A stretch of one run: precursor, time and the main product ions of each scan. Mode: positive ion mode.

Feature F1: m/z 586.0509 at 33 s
m/z (Th):
254.1599 365.1044 455.9848 475.9928 558.0165 559.0176 586.0471
height:
2 9 3 5 100 9 84

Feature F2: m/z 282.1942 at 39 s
m/z (Th):
235.1790 249.2318 262.1540 263.1574 265.1651 266.1539 266.1859 279.0888 280.0979 280.1650 280.1847 280.2014 282.1920
height:
13 3 3 3 5 4 3 5 7 9 3 14 100

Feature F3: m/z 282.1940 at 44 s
m/z (Th):
228.9694 235.1542 235.1788 237.1453 238.1548 238.1866 244.1014 248.0922 251.1393 253.1673 259.0169 262.1535 262.9215 265.0984 265.1677 266.1231 267.0923 267.1738 270.8701 280.0956 280.1667 280.2010 282.1921
height:
3 3 8 2 5 2 3 3 3 3 3 3 5 3 6 3 3 4 3 8 9 8 100

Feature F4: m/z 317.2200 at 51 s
m/z (Th):
231.1536 241.1313 257.0935 258.1869 259.1441 260.1472 277.1050 280.9746 314.1797 314.2264 315.1491 317.2195
height:
10 5 7 5 100 11 6 5 5 13 5 14

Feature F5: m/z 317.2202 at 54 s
m/z (Th):
231.1329 231.1534 236.1590 239.0883 259.1440 260.1476 266.1492 277.1696 278.1852 280.9669 281.9569 284.1972 299.1359 314.1788 314.2256 315.1789 315.1998 317.2199
height:
5 7 3 3 100 18 5 4 4 4 5 9 4 5 7 6 3 13

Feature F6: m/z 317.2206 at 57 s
m/z (Th):
117.1481 223.8704 231.1498 234.9804 240.1121 245.8953 257.9350 258.9944 259.1439 260.1480 261.1323 267.0398 269.0390 288.1084 297.1464 299.2342 314.2266 317.2183
height:
6 6 19 5 5 5 6 5 100 7 6 6 5 7 8 7 16 30

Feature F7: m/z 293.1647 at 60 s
m/z (Th):
234.1079 240.0805 241.1134 242.1144 254.0717 254.1128 257.1058 269.1094 277.1640 282.1032 283.0874 284.1180 285.1029 286.1053
height:
89 16 69 20 10 8 28 12 14 52 8 28 100 11

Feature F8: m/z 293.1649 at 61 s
m/z (Th):
234.1072 238.1124 239.0977 240.0824 241.1136 242.1071 255.0918 255.1212 257.1077 267.0917 268.0965 277.1195 277.1664 280.1235 280.1591 282.1037 283.0864 284.1200 285.1021 286.1060 291.1440 293.1685
height:
100 8 10 11 58 14 9 8 17 8 7 12 13 8 8 25 7 11 81 12 7 6

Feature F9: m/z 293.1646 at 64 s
m/z (Th):
220.1105 226.0964 234.1084 235.1111 239.0977 241.1126 250.1572 255.0920 256.1255 257.1075 266.1062 267.0929 277.1655 282.1033 284.1180 285.1023 286.1038
height:
16 9 98 9 22 86 11 13 10 46 8 22 20 60 26 100 10

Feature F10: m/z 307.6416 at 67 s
m/z (Th):
237.0315 239.0473 241.0630 243.1339 251.0498 253.0265 253.0633 255.0423 257.0576 267.0435 269.0573 269.0979 270.0640 278.0596 279.0439 280.0740 281.0591 282.0623 285.0529 287.0676 288.1722 296.0678 297.0533 298.0602 299.0693 302.0594 305.1594 305.1987
height:
26 31 22 15 30 15 50 17 17 69 38 18 36 19 35 22 100 22 25 30 19 34 94 15 37 14 51 46

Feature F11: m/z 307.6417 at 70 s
m/z (Th):
237.0325 239.0126 239.0473 241.0643 249.0934 251.0489 252.0430 253.0640 255.0425 255.0784 257.0587 260.1464 267.0430 269.0584 270.0653 271.0737 278.0587 279.0434 279.0611 281.0580 285.0536 287.0699 296.0684 297.0535 298.0578 299.0692 305.1594 305.1978
height:
20 16 21 19 12 24 24 35 14 27 13 15 33 49 32 17 17 20 12 58 25 20 19 80 26 27 17 100

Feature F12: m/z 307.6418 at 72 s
m/z (Th):
227.0479 228.0822 237.0330 239.0114 241.0276 251.0475 253.0636 255.0433 255.0781 257.0584 267.0422 269.0586 270.0656 278.0585 278.1496 279.0425 280.0732 281.0591 282.0626 285.0534 287.0686 288.1709 296.0698 297.0521 298.0608 299.0697 305.1568 305.1974
height:
18 11 18 12 12 33 22 24 12 16 52 23 16 11 12 26 11 57 13 24 14 28 21 78 18 16 18 100

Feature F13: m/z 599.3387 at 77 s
m/z (Th):
382.1916 389.1677 399.2182 414.1557 425.1966 453.2276 481.2242 496.1606 499.2337 525.2999 558.0169 582.3066 583.2290 584.2308 597.3169 599.3345
height:
1 1 2 1 1 1 2 1 1 1 1 2 2 1 1 100

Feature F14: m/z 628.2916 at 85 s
m/z (Th):
428.1718 510.1772 542.0104 610.2764 611.2636 623.0323 624.0346 625.0364 626.2919 628.2882
height:
3 3 1 1 1 2 45 8 6 100

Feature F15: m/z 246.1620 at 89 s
m/z (Th):
229.1339 230.1369 246.1601
height:
100 16 10

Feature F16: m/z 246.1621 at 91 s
m/z (Th):
229.1339 230.1371 246.1603
height:
100 16 14

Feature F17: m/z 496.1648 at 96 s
m/z (Th):
267.0432 270.0652 281.0583 283.1294 284.0459 285.0526 297.0540 298.0592 314.0562 315.0638 316.0711 332.0663 381.2153 410.1377 413.2685 450.1552 478.1497 482.2972 493.2805 494.1657 494.2718 496.1615
height:
1 1 1 1 1 1 2 1 1 2 1 1 1 1 1 2 1 2 1 7 3 100

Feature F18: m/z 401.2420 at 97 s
m/z (Th):
231.0785 243.1331 254.1160 281.1497 282.1820 283.1289 284.1317 296.2966 299.1339 311.1711 312.1597 313.1633 315.0646 327.9853 332.0190 332.9395 335.1558 342.1462 368.1910 373.9669 383.2649 398.2213 398.2831 399.1858 399.2254 399.2598 399.2952 401.2402
height:
8 10 11 9 7 100 9 12 7 9 78 13 9 7 9 8 7 10 8 11 27 9 7 8 12 28 19 52

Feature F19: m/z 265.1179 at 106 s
m/z (Th):
229.0823 231.1264 232.1832 233.1658 239.1331 243.8936 246.0950 246.1935 247.1539 248.1682 249.1633 249.2083 263.1805 265.1160
height:
3 4 3 5 3 3 3 3 9 5 4 3 5 100

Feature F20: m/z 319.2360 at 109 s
m/z (Th):
104.8855 223.1445 228.1663 229.1343 230.1378 238.1359 239.0703 244.1644 246.1619 252.0851 260.1662 262.1907 263.1909 263.8391 265.1140 276.1688 292.2011 293.0795 294.0841 296.1418 300.1397 300.1806 302.1850 305.1859 311.1079 316.1677 317.1980 319.2342
height:
2 2 2 21 2 3 3 3 4 2 2 33 4 2 2 2 6 3 5 2 3 2 4 9 2 2 4 100

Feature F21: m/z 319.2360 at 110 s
m/z (Th):
229.1333 230.1378 242.1240 243.1365 246.1590 247.1219 251.0505 262.1918 263.1849 264.1284 268.1046 273.1584 277.0845 277.1250 287.1351 288.1723 289.1671 290.0622 292.0802 292.2021 295.0980 300.1881 302.1867 304.1635 305.1862 316.1735 317.1861 319.2336
height:
31 15 6 9 6 7 8 63 7 6 8 8 6 8 6 8 9 10 7 9 13 7 13 10 7 9 9 100

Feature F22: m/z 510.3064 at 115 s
m/z (Th):
243.1325 283.1287 300.1354 319.2360 328.1650 331.2365 332.0706 366.2015 392.1647 397.1285 399.2234 412.1641 414.1561 468.1680 489.3039 490.3043 495.1778 496.1621 506.3002 506.3788 507.2280 507.2961 507.3252 507.3830 508.2511 508.2737 508.3126 510.3014
height:
15 19 9 12 11 9 7 10 8 13 16 8 100 9 11 11 25 23 16 12 8 16 8 9 10 13 29 45

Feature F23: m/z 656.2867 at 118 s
m/z (Th):
397.1534 414.1555 456.2024 496.1615 497.1633 538.2080 539.2115 556.2180 602.0231 638.2725 638.3094 639.2916 654.2882 654.3236 656.2831
height:
2 5 6 4 1 5 1 2 2 2 2 3 6 15 100

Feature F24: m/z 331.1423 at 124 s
m/z (Th):
229.1331 230.1364 237.1586 239.1191 241.0970 242.1069 243.1334 245.1275 255.0778 272.1227 302.1865 314.1061 316.2014 317.1441 324.1121 325.0967 328.1655 329.1515 329.1855 331.1401
height:
12 5 3 3 3 4 3 3 3 17 33 5 4 9 3 3 17 5 24 100

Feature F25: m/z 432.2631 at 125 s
m/z (Th):
229.1339 230.1378 243.1342 246.1604 328.1656 329.1689 330.1710 346.1758 430.2812 432.2604
height:
18 2 2 9 100 19 2 6 16 19

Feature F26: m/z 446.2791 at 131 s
m/z (Th):
229.1338 230.1370 246.1602 328.1656 329.1689 346.1759 409.2921 427.3029 446.2761
height:
14 2 4 100 16 3 3 3 31

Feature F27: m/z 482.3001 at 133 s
m/z (Th):
237.1592 243.1338 247.1441 248.1495 249.1595 250.1627 264.1708 265.1547 265.1726 266.1579 282.1816 318.1812 319.1653 319.1836 319.2328 328.1660 336.1913 337.1750 346.1761 347.1791 348.1841 362.2065 364.1867 365.1895 366.1945 401.2387 482.2969
height:
7 2 43 7 19 3 70 100 13 15 2 22 8 4 2 3 3 3 94 21 2 2 84 18 2 4 75

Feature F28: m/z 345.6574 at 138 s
m/z (Th):
237.0318 239.0479 244.0417 252.0434 255.0423 258.0574 271.0522 273.0678 274.0518 275.0840 285.0678 289.0635 291.0783 292.0634 293.0942 301.0275 301.0636 303.0788 307.0738 315.0424 318.2261 319.0375 327.0775 329.0579 329.0944 331.1104 343.0743 344.0789
height:
51 49 52 32 68 36 67 58 60 55 53 45 55 33 65 49 38 43 45 41 64 32 42 38 100 64 76 32

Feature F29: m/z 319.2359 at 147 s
m/z (Th):
229.0854 229.1335 230.1368 237.0337 239.0706 246.1610 247.1280 250.1350 252.2072 262.1920 267.1323 268.1377 271.1435 275.0573 276.1794 278.1628 280.2022 285.1882 285.9796 295.1703 300.1701 302.1854 303.1104 305.2184 309.1767 317.1340 317.2171 319.2329
height:
4 100 13 4 10 15 5 10 7 5 5 5 4 4 5 6 6 6 5 4 14 11 5 5 8 6 17 24

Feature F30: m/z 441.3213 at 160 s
m/z (Th):
269.1863 367.2700 368.2735 409.2918 410.2949 411.2975 441.3178
height:
3 25 5 100 16 2 5

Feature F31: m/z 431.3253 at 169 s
m/z (Th):
229.1336 243.1341 246.1600 271.0603 313.2118 314.2152 315.2170 319.1635 319.2336 328.1656 329.1681 413.1376 429.2030 429.2468 431.3222
height:
8 5 4 3 100 15 3 2 4 33 8 3 2 3 65

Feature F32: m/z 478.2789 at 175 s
m/z (Th):
227.1389 243.1343 245.1498 273.1445 279.1335 283.1296 309.1444 313.2121 314.2164 319.1652 319.2336 328.1660 329.1686 379.2474 397.2438 398.2468 401.2397 407.2020 409.2455 410.2472 427.2543 428.2578 445.2653 474.2704 475.2365 475.2864 475.3272 476.3261
height:
8 9 5 4 12 7 15 50 9 5 10 26 8 7 50 13 7 10 17 4 100 22 9 5 4 4 7 5

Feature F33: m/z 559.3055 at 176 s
m/z (Th):
229.1331 243.1345 279.1339 283.1276 309.1454 313.2126 314.2161 319.1645 319.2338 320.1698 328.1653 329.1680 331.2346 359.1583 361.2436 385.2433 397.2446 398.2482 401.2382 409.2427 427.2547 428.2585 443.2509 555.3245 556.2726 556.3166 557.2607 557.3126
height:
12 65 12 17 15 100 25 37 37 11 41 15 11 12 17 11 44 12 31 15 100 33 15 14 13 17 22 12

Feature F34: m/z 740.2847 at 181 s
m/z (Th):
243.1337 267.1334 283.1310 303.1730 319.1665 320.1685 328.1668 350.1501 401.2404 443.2508 444.2554 496.1521 563.3748 566.2416 601.2599 622.0296 637.3922 698.3668 735.4623 736.3139 736.4047 736.4599 737.3422 737.4146 738.2863 738.3298 738.4355 740.2808
height:
5 1 1 1 3 1 1 1 1 2 1 1 1 1 1 1 1 2 1 1 2 1 2 1 5 1 8 100

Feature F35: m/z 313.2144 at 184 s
m/z (Th):
229.1347 231.2086 240.1405 252.2068 256.1664 264.1790 267.1323 269.1230 269.1769 274.1289 275.1490 278.1770 280.1435 281.1281 282.0490 282.1482 283.1289 294.1693 295.1417 296.1189 299.1262 302.0122 302.2088 304.2061 306.2091 311.1591 311.1757 313.2130
height:
38 24 23 20 35 25 30 30 20 25 27 26 21 21 32 21 100 28 41 60 23 23 24 25 20 29 52 34

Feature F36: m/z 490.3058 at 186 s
m/z (Th):
283.1291 290.1865 291.1895 328.1659 487.2529 488.2863 490.3021
height:
6 100 19 2 2 4 11

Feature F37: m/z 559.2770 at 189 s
m/z (Th):
229.1333 243.1344 259.1417 283.1282 311.2341 319.1655 319.2335 328.1652 329.1676 359.1573 361.2443 374.2088 385.2446 386.2491 401.2393 411.2578 423.2194 424.2285 427.2561 459.2566 460.2585 543.2809 556.2686 556.3101 557.2579 557.3133 557.3580 559.2732
height:
2 11 3 4 3 7 5 12 3 5 2 2 3 2 4 3 2 3 4 18 6 3 2 13 8 6 2 100

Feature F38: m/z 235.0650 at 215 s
m/z (Th):
219.0332 235.0635
height:
1 100

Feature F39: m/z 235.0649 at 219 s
m/z (Th):
220.0589 233.1078 235.0636
height:
1 1 100

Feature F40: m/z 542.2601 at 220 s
m/z (Th):
229.1336 230.1367 243.1347 246.1598 319.1661 328.1654 329.1692 539.2469 540.2015 542.2584
height:
10 2 2 4 2 100 23 2 2 29

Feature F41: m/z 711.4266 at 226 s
m/z (Th):
227.1403 229.1531 243.1347 263.1377 283.1283 315.1540 319.1654 320.1690 328.1652 331.2320 360.1930 401.2388 427.2557 443.2497 469.2964 484.7329 487.2896 519.2818 551.3019 637.3886 707.3274 708.3687 709.2616 709.3165 709.3453 709.3946 709.4478 711.4219
height:
1 2 7 1 3 1 13 2 5 2 2 2 2 2 2 1 2 1 3 2 2 4 3 2 2 2 3 100

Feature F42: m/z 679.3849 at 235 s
m/z (Th):
229.1338 243.1345 319.1653 328.1655 329.1683 330.1717 352.2224 353.2244 380.2318 397.2599 434.2284 443.2511 479.2286 479.2652 480.2308 480.2686 602.0229 622.0302 676.2880 679.3811
height:
5 5 8 100 17 3 12 2 4 3 8 2 5 11 2 4 3 4 3 77

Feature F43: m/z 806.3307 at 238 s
m/z (Th):
243.1345 245.1579 246.1601 303.1707 319.1656 320.1697 328.1654 361.2435 401.2386 413.2668 427.2528 443.2497 445.2732 446.2754 473.2742 519.2792 562.3223 622.0285 645.3894 683.2559 722.3679 803.3232 803.3465 803.4116 803.4400 804.3351 804.4459 806.3268
height:
4 4 2 2 8 2 4 6 2 3 2 3 5 3 2 3 2 3 4 3 2 2 2 2 4 3 2 100

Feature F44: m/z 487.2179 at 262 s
m/z (Th):
317.0841 319.1652 328.1651 341.1571 342.1603 343.1609 484.2602 485.2655 487.2146
height:
6 3 7 100 21 4 5 2 49

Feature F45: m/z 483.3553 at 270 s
m/z (Th):
229.1333 253.1534 265.1686 268.2038 271.1241 272.1265 283.1309 299.1620 310.9940 319.1680 324.6552 328.1676 329.1678 329.7181 377.1988 401.2348 402.2465 421.2677 436.2542 479.2313 479.3047 480.2853 480.3104 480.3350 480.3830 481.2857 481.3394 481.3777
height:
34 32 53 31 42 79 39 39 36 32 34 94 38 36 38 32 38 83 32 33 38 100 74 43 38 91 53 38

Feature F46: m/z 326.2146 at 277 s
m/z (Th):
228.0944 229.1331 240.9412 243.0313 245.0525 245.1024 258.9124 260.9696 262.2143 263.2175 267.1848 278.2115 279.1697 279.2435 283.1012 286.9057 291.1169 292.2468 294.1348 294.1848 299.1066 299.9391 309.2000 309.3274 310.0635 311.1878 324.1718 326.2126
height:
3 7 2 2 3 2 6 3 26 10 3 2 4 3 4 2 2 3 3 3 2 3 4 3 3 30 4 100

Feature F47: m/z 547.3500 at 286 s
m/z (Th):
246.1613 289.1623 315.1450 317.1270 319.1682 328.1646 346.2500 349.2092 358.1472 397.0875 403.2939 494.0037 543.3858 544.3134 545.2739 545.3425 545.3686 547.3465
height:
1 1 2 1 1 1 1 1 2 1 1 1 1 1 1 1 1 100

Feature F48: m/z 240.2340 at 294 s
m/z (Th):
221.9798 223.1151 240.2326
height:
2 3 100

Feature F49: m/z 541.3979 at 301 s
m/z (Th):
233.1749 242.2118 266.2098 280.2246 281.2279 282.2305 283.1305 288.1655 291.2148 295.2360 296.2216 328.1661 341.2430 342.2465 351.8413 357.1517 519.3235 528.3895 537.2950 537.3599 538.2131 538.3597 539.2063 539.3621 539.3909 541.4044
height:
4 3 4 100 22 5 3 3 2 10 2 3 27 7 2 12 2 2 3 4 2 4 2 3 13 6

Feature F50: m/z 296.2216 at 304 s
m/z (Th):
236.2414 242.1045 249.2315 251.1491 251.1782 251.2462 254.2490 254.9725 255.9704 256.2628 256.9630 259.2375 264.0483 268.1296 272.9810 274.9255 277.0512 277.1276 277.2256 278.0908 278.1230 294.0848 294.1467 296.2188
height:
18 29 21 24 29 27 66 42 19 64 18 18 26 23 26 19 18 18 26 18 35 27 31 100

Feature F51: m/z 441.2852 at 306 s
m/z (Th):
321.2044 323.2196 324.2227 328.1635 352.9839 379.2457 415.1711 425.3152 439.2659 441.2822
height:
1 14 3 1 1 1 1 1 3 100

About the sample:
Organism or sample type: Streptomyces sp. S29
MS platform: Bruker maXis II
Preparation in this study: Sec-butanol extracts of ISP2 cultures, desferrioxamine-rich fractions, LC-MS on a Bruker maXis II.
Medium: ISP2
Treatment: monoculture (no partner)
Study: Lupine rhizosphere culture collection - Streptomyces sp. S29 coculture dataset
Keywords: Streptomyces, Actinobacteria, Coculture, siderophores
